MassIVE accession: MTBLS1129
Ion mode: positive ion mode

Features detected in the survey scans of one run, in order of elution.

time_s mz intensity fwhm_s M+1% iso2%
421 302.615 9.5e3 3 31 -
421 252.649 8.2e3 4 40 -
421 579.269 7.1e3 3 - -
421 411.762 6.9e3 2 44 -
421 279.612 6.8e3 3 - -
421 577.247 6.5e3 3 - -
422 461.265 8.0e4 4 18 4
422 538.244 6.6e4 3 23 37
422 504.534 5.8e4 3 - -
422 493.309 5.6e4 3 37 -
422 760.929 2.6e4 3 82 -
422 518.256 2.4e4 4 14 -
422 500.244 1.9e4 4 - -
422 290.139 1.5e4 4 - -
422 261.650 1.5e4 3 - -
422 958.544 1.2e4 2 46 14
422 769.911 8.3e3 3 79 -
422 501.527 8.2e3 2 - -
422 752.937 8.1e3 3 89 -
422 459.217 7.1e3 4 22 -
422 503.294 7.1e3 3 32 -
422 270.622 6.3e3 3 26 -
422 310.312 8.3e4 3 18 -
422 483.833 6.7e4 3 - -
422 464.533 5.1e4 3 3 -
422 985.613 4.7e4 3 54 20
422 483.999 3.8e4 2 - -
422 482.946 3.3e4 2 - -
422 480.404 2.8e4 2 26 -
422 273.163 2.2e4 4 23 -
422 421.271 2.1e4 3 19 -
422 940.530 1.1e4 2 43 -
422 271.984 9.5e3 4 - -
422 487.910 8.5e3 1 - -
422 485.156 7.5e3 2 - -
422 464.701 7.4e3 2 - -
422 484.103 7.1e3 2 - -
422 443.253 6.3e3 4 - -
422 270.625 6.2e3 4 - -
423 781.950 1.5e4 3 81 -
423 514.333 4.0e4 3 65 -
423 531.307 3.0e4 3 56 -
423 522.556 8.9e3 2 - -
423 491.795 7.3e3 3 57 -
423 532.809 6.2e3 3 - -
423 526.178 6.0e4 3 - -
423 525.019 5.1e4 3 - -
423 282.673 2.9e4 4 - -
423 527.484 2.7e4 2 - -
423 184.074 2.2e4 4 - -
423 528.913 1.8e4 3 - -
423 529.017 1.3e4 3 - -
423 273.674 1.3e4 3 - -
423 500.800 1.2e4 3 - -
423 527.596 9.7e3 2 - -
424 294.188 1.7e4 4 44 -
424 533.308 1.2e4 3 23 -
424 794.990 1.0e4 3 88 -
424 291.646 8.7e3 5 - -
424 283.661 8.3e3 4 33 -
424 177.958 5.5e3 5 - -
424 805.025 3.7e4 3 86 -
424 552.330 3.0e4 3 45 -
424 535.858 2.3e4 3 11 -
424 541.294 1.5e4 4 52 -
424 303.192 9.9e3 4 42 -
424 797.036 7.3e3 3 99 -
424 375.215 6.4e3 3 71 -
424 550.284 6.1e3 3 - -
424 290.664 3.8e4 3 27 -
424 535.356 2.1e4 3 32 -
424 554.333 1.7e4 3 56 -
424 311.163 1.5e4 4 35 -
424 283.179 7.4e3 5 - -
424 312.162 6.7e3 5 31 -
424 839.523 6.3e3 3 83 -
425 487.281 1.0e5 4 19 -
425 530.378 3.1e4 4 - -
425 808.028 1.5e4 3 96 -
425 626.302 1.3e4 4 22 -
425 546.774 3.8e4 3 - -
425 323.638 2.2e4 4 31 -
425 592.346 1.4e4 4 34 17
425 370.364 8.9e3 4 23 -
425 315.650 8.4e3 4 44 -
425 332.627 1.0e4 4 32 -
425 630.305 6.7e3 4 - -
425 546.899 6.2e3 2 - -
426 631.328 2.8e4 3 21 -
426 625.313 1.9e4 4 - -
426 646.279 1.4e4 5 50 26
426 614.337 9.8e3 3 31 -
427 442.388 5.3e3 3 24 -
428 530.321 2.7e4 3 22 -
428 367.320 9.9e3 3 23 -
428 503.244 6.9e3 3 - -
428 273.646 1.1e4 3 31 -
428 490.328 9.3e3 4 - -
428 255.945 5.9e3 7 - -
429 403.286 1.0e5 3 22 -
429 221.120 3.2e4 3 25 -
429 487.237 1.9e4 3 - -
429 214.918 1.4e4 7 - -
429 367.194 1.0e4 3 20 -
429 441.238 9.5e3 3 26 12
429 123.040 6.2e3 9 - -
429 572.368 4.6e4 4 24 -
429 294.672 2.5e4 3 31 -
429 413.220 1.3e4 3 26 -
429 184.112 1.0e4 3 23 -
429 237.222 8.3e3 3 19 -
429 550.627 8.2e3 2 - -
429 634.339 8.0e3 3 32 -
429 329.268 7.0e3 3 22 -
429 385.277 6.4e3 3 31 -
429 97.992 1.4e4 8 - -
430 488.357 2.4e4 6 - -
430 142.979 1.0e4 8 - -
430 167.013 7.7e3 8 - -
431 125.987 6.8e4 8 - -
431 405.261 1.7e4 15 22 -
431 379.283 1.2e4 3 25 -
431 343.286 6.1e3 9 - -
431 84.960 1.2e4 8 - -
431 361.235 1.2e4 8 - -
431 143.996 7.9e3 7 - -
431 564.261 3.1e4 4 22 -
431 282.635 2.5e4 3 - -
431 582.232 7.1e3 4 28 44
431 110.009 6.5e3 8 - -
432 548.295 5.2e4 4 20 -
432 509.306 6.8e3 1 - -
433 341.178 5.3e4 2 17 -
433 359.150 1.6e4 3 21 -
433 325.201 8.2e3 2 30 25
433 283.137 8.1e3 7 - -
433 454.388 5.7e3 3 29 -
433 546.349 4.6e4 3 22 -
433 782.565 3.4e4 6 33 -
433 780.550 2.8e4 6 38 -
433 808.579 2.1e4 6 35 -
433 832.578 1.4e4 6 41 -
433 285.221 1.2e4 3 25 -
433 753.584 1.0e4 5 38 -
433 806.564 1.0e4 7 42 -
433 835.664 6.2e3 6 50 18
433 422.726 5.7e3 2 - -
433 567.271 9.3e3 5 32 -
433 735.415 4.1e4 3 37 -
433 261.646 1.1e4 4 27 -
433 244.654 7.2e3 4 - -
433 496.287 6.0e3 3 74 -
433 563.274 5.6e3 4 - -
434 461.234 8.8e4 4 19 -
434 445.269 4.7e4 3 18 -
434 931.647 4.0e4 3 39 13
434 488.534 3.7e4 3 - -
434 466.942 3.5e4 3 - -
434 484.251 2.6e4 4 - -
434 468.003 2.5e4 1 - -
434 392.292 2.2e4 3 20 -
434 477.314 2.1e4 3 44 -
434 502.260 1.5e4 4 19 -
434 987.567 1.5e4 3 44 53
434 953.622 1.4e4 3 53 28
434 253.652 1.2e4 4 - -
434 265.166 1.0e4 4 46 -
434 282.143 1.0e4 5 - -
434 513.264 9.6e3 3 62 -
434 716.594 9.1e3 3 48 13
434 926.551 8.6e3 3 37 15
434 504.777 8.5e3 3 29 -
434 991.576 6.0e3 3 35 -
434 450.331 5.8e3 3 - -
434 271.616 5.6e3 5 30 -
434 969.593 6.5e4 3 45 14
434 522.248 5.1e4 4 25 38
434 312.327 4.1e4 3 19 -
434 448.318 3.7e4 3 - -
434 469.116 1.4e4 2 - -
434 337.274 1.3e4 3 20 -
434 429.780 1.1e4 3 45 -
434 736.934 9.3e3 3 109 -
434 423.285 8.8e3 3 - -
434 263.237 8.7e3 4 18 -
434 471.921 8.5e3 2 - -
434 975.608 8.0e3 3 43 20
434 561.251 7.1e3 4 - -
435 508.604 3.6e4 2 - -
435 534.302 1.3e4 5 35 -
435 441.781 2.4e4 3 48 -
435 273.667 1.8e4 4 - -
435 506.324 1.2e4 3 53 -
435 882.550 6.0e3 3 44 -
436 209.120 2.9e4 3 24 -
436 287.236 1.7e4 3 19 -
436 463.237 1.7e4 3 21 -
436 361.273 7.0e3 1 32 -
436 401.267 6.5e4 3 20 -
436 274.673 9.1e3 4 - -
436 343.193 7.2e3 2 - -
436 104.107 2.4e4 5 - -
437 485.112 1.1e4 3 40 23
437 388.392 6.3e3 3 31 -
437 496.339 7.4e3 4 21 -
437 197.173 1.4e4 15 - -
438 279.233 4.0e4 3 18 -
438 317.180 1.5e4 3 18 -
438 335.152 9.0e3 6 18 -
438 478.385 1.1e4 2 24 -
438 538.386 8.8e3 3 23 -
439 751.411 1.1e4 2 - -
439 265.650 1.0e4 3 31 -
439 487.250 5.6e3 3 - -
439 514.327 3.7e4 4 21 -
439 492.572 1.3e4 2 - -
439 482.420 5.1e4 3 25 4
439 429.779 5.9e3 3 53 -
440 442.789 7.0e3 3 47 -
440 263.237 1.0e5 3 16 -
440 197.121 8.3e4 3 21 -
440 319.195 2.4e4 3 17 -
440 189.131 1.1e4 3 35 -
440 534.389 1.1e4 4 25 -
440 206.107 9.9e3 3 29 -
440 337.274 1.1e5 3 18 -
440 439.236 9.9e4 3 20 3
440 245.227 5.3e4 3 17 -
440 355.285 5.0e4 3 23 -
440 374.258 3.8e4 2 43 -
440 423.259 1.6e4 3 32 -
440 456.225 1.3e4 3 21 -
440 393.231 1.1e4 3 23 -
440 411.204 8.4e3 3 - -
440 507.216 6.3e3 3 - -
440 523.188 6.0e3 3 - -
440 366.269 6.0e3 3 65 -
440 360.222 6.0e3 3 - -
441 536.407 2.4e4 3 - -
441 427.283 2.2e4 3 - -
441 405.300 1.8e4 1 25 -
441 480.308 6.0e3 3 30 -
442 326.305 1.1e4 5 20 -
442 142.979 8.3e3 7 - -
442 344.261 6.6e3 4 20 -
443 225.911 6.0e3 19 - -
443 340.393 5.8e3 4 - -
444 140.997 1.4e4 22 - -
444 217.104 7.4e3 18 - -
444 134.117 7.0e3 18 - -
444 361.235 1.5e4 17 23 -
444 184.986 1.2e4 12 - -
444 143.959 7.6e3 13 - -
444 428.335 5.7e3 5 25 -
445 496.339 2.4e4 3 18 -
445 735.415 1.8e4 2 38 11
445 125.085 7.0e3 12 - -
446 514.325 2.4e4 4 21 -
446 538.386 3.3e4 3 24 -
447 199.188 6.7e3 31 - -
447 452.172 5.4e3 5 - -
448 560.370 2.0e4 3 27 -
448 283.206 5.5e3 3 - -
448 782.565 8.4e4 3 35 -
448 780.550 8.0e4 3 39 -
448 351.217 7.4e4 3 26 14
448 518.359 5.4e4 3 24 5
448 808.581 5.1e4 3 38 -
448 832.578 3.9e4 3 40 21
448 329.573 3.7e4 2 22 -
448 293.227 2.8e4 3 22 -
448 806.564 2.8e4 3 34 -
448 717.415 2.2e4 3 41 -
448 735.387 1.7e4 2 40 45
448 753.584 1.6e4 3 36 -
448 558.387 1.2e4 2 43 -
448 536.406 1.1e4 4 - -
448 382.165 1.0e4 3 - -
448 259.170 9.8e3 3 16 -
448 723.429 9.2e3 3 - -
448 835.662 9.1e3 3 44 17
448 768.571 8.0e3 3 41 -
448 247.170 7.7e3 3 - -
448 215.179 7.6e3 3 - -
448 128.062 7.2e3 3 - -
448 424.169 6.8e3 3 - -
448 756.545 6.7e3 3 30 -
448 115.053 6.7e3 3 - -
448 383.166 6.7e3 3 24 -
448 245.154 6.6e3 3 - -
448 287.201 5.9e3 3 - -
448 273.186 5.7e3 3 - -
448 546.354 5.7e3 3 26 -
448 804.548 1.4e4 3 36 -
448 371.264 1.2e4 28 19 -
448 639.280 1.0e4 8 - -
448 389.175 9.2e3 2 - -
448 540.342 8.9e3 3 27 -
448 269.227 8.6e3 3 21 -
448 482.418 7.6e3 6 - -
448 802.524 6.7e3 3 - -
448 301.076 6.4e3 14 - -
448 588.533 5.5e3 12 - -
448 470.420 5.4e3 3 - -
449 435.180 1.3e4 5 24 -
449 623.315 3.6e4 13 24 -
449 583.323 3.3e4 12 23 -
449 480.346 2.6e4 4 20 -
449 305.248 1.9e4 3 19 -
449 565.313 1.6e4 12 27 -
449 562.421 1.2e4 4 30 -
450 679.419 5.7e3 2 44 -
450 342.307 5.5e3 14 - -
450 173.134 7.9e3 1 - -
450 310.310 6.1e3 6 - -
451 645.298 5.5e3 19 - -
451 343.286 1.2e4 15 10 -
451 256.263 2.0e4 4 - -
452 427.287 1.1e4 1 - -
452 381.299 2.8e4 3 21 -
452 403.282 1.7e4 2 18 -
452 210.127 7.1e3 3 23 -
453 237.222 6.6e4 3 - -
453 352.177 3.2e4 2 18 35
453 311.150 2.8e4 2 - -
453 219.210 2.1e4 3 16 -
453 318.225 1.1e4 3 - -
453 313.148 1.1e4 3 17 -
453 293.178 1.0e4 2 18 -
453 238.222 9.6e3 3 - -
453 255.232 7.3e3 3 - -
453 334.206 1.5e4 2 15 -
453 796.545 1.2e4 2 38 -
453 742.775 1.0e4 1 - -
454 714.743 4.7e4 2 13 -
454 368.199 4.2e4 2 39 -
454 455.181 3.6e4 3 21 -
454 473.416 2.8e4 2 - -
454 377.185 2.2e4 2 47 -
454 159.076 1.9e4 3 - -
454 753.363 1.8e4 3 40 -
454 325.138 1.1e4 3 15 -
454 378.183 9.5e3 3 44 -
454 529.253 9.2e3 2 30 -
454 360.210 8.3e3 2 65 -
454 714.954 5.4e3 1 - -
454 721.190 3.7e4 3 - -
454 735.671 3.4e4 3 - -
454 804.400 1.6e4 3 41 10
454 720.185 1.6e4 2 - -
454 721.558 5.9e3 3 - -
455 703.452 1.3e4 3 37 -
455 757.379 1.3e4 3 33 -
455 327.218 5.2e4 4 30 -
455 733.380 3.8e4 3 41 -
455 717.678 2.8e4 2 - -
455 259.170 2.3e4 2 20 -
455 128.061 1.1e4 3 - -
455 236.171 8.0e3 3 - -
455 739.400 6.5e3 4 - -
455 191.179 5.9e3 3 - -
455 91.054 5.4e3 3 - -
456 305.562 8.2e4 3 31 -
456 288.239 8.0e4 3 11 -
456 221.154 7.2e4 3 13 -
456 727.562 4.7e4 3 - -
456 235.169 4.3e4 3 17 -
456 669.418 3.0e4 5 35 11
456 687.389 2.8e4 4 37 42
456 341.305 2.5e4 13 - -
456 118.065 2.4e4 28 - -
456 207.136 2.2e4 3 12 -
456 217.158 1.3e4 2 - -
456 245.227 1.3e4 2 19 -
456 203.180 1.2e4 3 17 -
456 365.163 1.0e4 5 - -
456 223.170 9.8e3 3 - -
456 115.054 9.8e3 3 - -
456 185.132 9.2e3 3 - -
456 627.535 8.8e3 10 42 21
456 358.166 8.6e3 5 - -
456 131.085 8.6e3 3 - -
456 249.185 8.5e3 3 - -
456 171.116 8.3e3 3 - -
456 603.534 8.1e3 11 33 -
456 546.354 7.8e3 3 25 -
456 209.154 7.3e3 3 - -
456 359.165 7.0e3 4 - -
456 135.116 6.7e3 3 - -
456 177.164 6.7e3 3 - -
456 605.548 6.3e3 5 37 -
456 769.574 6.1e3 2 - -
456 609.488 5.9e3 2 45 -
456 189.126 5.8e3 3 - -
456 803.527 5.7e3 6 - -
456 175.148 5.6e3 3 - -
456 193.122 5.6e3 3 - -
456 145.100 5.5e3 3 - -
456 346.272 5.5e3 3 - -
456 161.095 5.4e3 3 - -
